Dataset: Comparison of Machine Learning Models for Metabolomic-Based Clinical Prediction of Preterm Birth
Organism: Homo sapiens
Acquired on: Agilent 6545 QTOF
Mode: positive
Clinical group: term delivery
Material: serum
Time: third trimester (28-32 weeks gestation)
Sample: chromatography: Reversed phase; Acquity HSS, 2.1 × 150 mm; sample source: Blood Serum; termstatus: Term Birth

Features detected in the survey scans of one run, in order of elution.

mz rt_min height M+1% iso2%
173.108 3.53 1.5e3 - -
177.051 3.53 6.6e2 - -
258.109 3.53 6.3e2 - -
167.032 3.53 5.4e2 - -
96.081 3.54 1.3e3 - -
397.305 3.54 1.2e3 - -
189.124 3.54 1.1e3 - -
284.161 3.54 7.1e2 - -
113.024 3.54 5.6e2 - -
374.202 3.54 5.2e2 - -
102.092 3.54 1.5e3 - -
167.068 3.54 1.0e3 - -
602.313 3.54 9.8e2 28 -
253.154 3.54 9.4e2 - -
309.180 3.54 8.3e2 - -
337.172 3.55 1.9e3 17 -
128.070 3.55 6.0e2 - -
189.014 3.55 1.4e3 - -
283.165 3.55 1.2e3 - -
388.183 3.55 8.3e2 - -
319.075 3.55 6.1e2 - -
575.303 3.56 8.0e2 - -
568.259 3.56 7.9e2 - -
454.191 3.56 6.8e2 - -
242.139 3.56 6.0e2 - -
138.091 3.56 1.4e3 - -
85.012 3.56 9.4e2 - -
106.027 3.56 7.0e2 - -
126.039 3.56 6.2e2 - -
260.011 3.56 6.0e2 - -
226.016 3.57 3.9e3 10 -
215.076 3.57 2.1e3 20 -
321.062 3.57 1.7e3 - -
457.140 3.57 1.2e3 - -
97.991 3.57 1.1e3 - -
277.036 3.57 8.1e2 - -
341.058 3.57 7.4e2 - -
641.122 3.57 7.3e2 - -
291.132 3.57 6.6e2 - -
411.230 3.57 5.7e2 - -
195.041 3.57 5.5e2 - -
479.123 3.57 3.9e3 14 -
379.133 3.57 2.3e3 18 -
210.044 3.57 2.3e3 - -
96.520 3.57 1.9e3 - -
391.126 3.57 1.2e3 - -
473.106 3.57 1.1e3 - -
215.023 3.57 1.1e3 - -
451.124 3.57 9.1e2 - -
315.051 3.57 7.7e2 - -
196.067 3.57 6.8e2 - -
191.008 3.57 6.7e2 - -
631.167 3.57 6.7e2 - -
131.070 3.57 6.6e2 - -
314.044 3.57 6.5e2 - -
187.062 3.57 6.4e2 - -
412.055 3.57 5.9e2 - -
625.149 3.57 5.8e2 - -
187.096 3.58 2.7e3 - -
285.119 3.58 1.5e3 28 -
582.298 3.58 1.5e3 28 -
195.149 3.58 9.0e2 - -
429.142 3.58 8.5e2 - -
198.113 3.58 6.9e2 - -
237.004 3.58 6.8e2 - -
56.964 3.58 6.2e2 - -
591.298 3.58 5.9e2 - -
373.118 3.58 5.7e2 - -
449.243 3.58 5.5e2 - -
103.590 3.59 3.6e3 - -
273.157 3.59 1.6e3 24 -
126.593 3.59 1.3e3 - -
193.045 3.59 9.8e2 - -
95.049 3.59 8.4e2 - -
295.138 3.59 5.4e2 - -
410.228 3.59 2.6e3 - -
56.049 3.59 1.8e3 - -
148.112 3.59 1.5e3 - -
165.138 3.59 1.5e3 - -
448.241 3.60 2.4e3 - -
184.169 3.60 2.2e3 - -
168.100 3.60 1.3e3 - -
128.107 3.60 6.9e2 - -
200.128 3.60 2.2e3 - -
180.064 3.60 6.4e2 - -
211.057 3.60 6.0e2 - -
154.084 3.61 3.7e3 - -
543.284 3.61 2.9e3 27 -
271.165 3.61 6.3e2 - -
728.382 3.61 5.9e2 - -
221.078 3.61 3.8e3 - -
132.102 3.61 3.0e3 - -
617.314 3.61 2.6e3 30 -
225.073 3.61 2.5e3 - -
158.118 3.61 1.8e3 - -
275.136 3.61 1.5e3 - -
693.366 3.61 8.2e2 41 -
219.110 3.62 4.0e3 10 -
182.080 3.62 2.1e3 - -
216.056 3.62 7.4e2 - -
263.080 3.62 6.6e2 - -
345.151 3.62 5.8e2 - -
259.151 3.62 1.9e3 - -
180.100 3.62 1.4e3 - -
216.123 3.62 1.3e3 - -
624.371 3.62 8.2e2 - -
174.092 3.62 7.7e2 - -
194.079 3.62 7.6e2 - -
515.282 3.63 1.5e3 26 -
374.204 3.63 9.3e2 - -
459.256 3.63 6.2e2 - -
316.211 3.63 7.6e2 - -
189.123 3.64 2.1e3 - -
653.361 3.64 8.8e2 - -
215.089 3.65 2.8e3 - -
437.225 3.65 2.1e3 21 -
556.308 3.66 1.3e3 32 -
76.523 3.66 5.3e2 - -
249.157 3.67 4.1e3 11 -
97.036 3.67 3.5e3 - -
198.044 3.67 2.6e3 - -
117.549 3.67 1.7e3 - -
245.099 3.67 1.6e3 - -
171.099 3.67 1.4e3 - -
106.041 3.67 5.2e2 - -
234.110 3.67 3.1e3 11 -
219.084 3.68 1.1e3 - -
256.154 3.68 2.1e3 - -
253.105 3.68 1.9e3 15 -
158.096 3.68 7.8e2 - -
283.167 3.69 2.0e3 - -
303.141 3.69 1.8e3 - -
272.185 3.69 1.1e3 - -
172.097 3.69 6.9e2 - -
531.314 3.70 2.8e3 28 -
344.157 3.70 1.4e3 - -
184.097 3.70 1.1e3 - -
227.124 3.70 5.5e2 - -
294.167 3.70 5.1e2 - -
254.175 3.70 6.4e2 - -
265.190 3.70 5.8e2 - -
265.154 3.71 1.9e3 - -
300.201 3.71 1.1e3 - -
167.077 3.71 6.9e2 - -
161.064 3.71 6.1e2 - -
112.075 3.72 1.3e3 - -
259.115 3.72 1.0e3 - -
137.559 3.72 8.1e2 - -
182.075 3.72 6.5e2 - -
130.030 3.72 3.3e3 - -
110.536 3.72 2.6e3 - -
136.047 3.72 2.2e3 - -
99.080 3.72 1.6e3 - -
242.033 3.72 9.6e2 - -
134.542 3.72 7.4e2 - -
216.606 3.72 6.9e2 - -
521.296 3.72 6.4e2 - -
107.966 3.72 6.1e2 - -
282.041 3.72 5.7e2 - -
81.017 3.73 4.1e3 - -
300.147 3.73 2.4e3 35 -
142.556 3.73 1.7e3 - -
365.126 3.73 1.2e3 - -
281.174 3.73 1.1e3 - -
317.090 3.73 1.1e3 - -
188.564 3.73 1.1e3 - -
131.551 3.73 8.9e2 - -
241.016 3.73 8.5e2 - -
193.998 3.73 7.4e2 - -
297.094 3.73 6.7e2 - -
343.149 3.73 6.3e2 - -
91.054 3.73 5.9e2 - -
209.137 3.73 5.3e2 - -
206.088 3.73 4.0e3 22 -
249.071 3.73 1.8e3 - -
114.055 3.73 1.2e3 - -
151.059 3.73 1.2e3 - -
109.517 3.73 1.1e3 - -
151.075 3.73 1.1e3 - -
276.130 3.73 1.1e3 - -
335.157 3.73 1.0e3 - -
192.073 3.73 9.1e2 - -
383.136 3.73 9.0e2 - -
90.022 3.73 8.9e2 - -
122.545 3.73 8.3e2 - -
105.069 3.73 7.2e2 - -
244.092 3.73 6.0e2 - -
162.567 3.73 6.0e2 - -
103.527 3.73 5.8e2 - -
156.138 3.73 5.2e2 - -
102.032 3.74 2.1e3 - -
169.086 3.74 1.8e3 - -
187.096 3.74 1.3e3 - -
205.105 3.74 8.2e2 - -
333.177 3.74 6.3e2 - -
90.976 3.74 5.8e2 - -
735.439 3.74 5.2e2 - -
653.362 3.75 1.7e3 - -
127.041 3.75 1.2e3 - -
193.094 3.75 1.5e3 - -
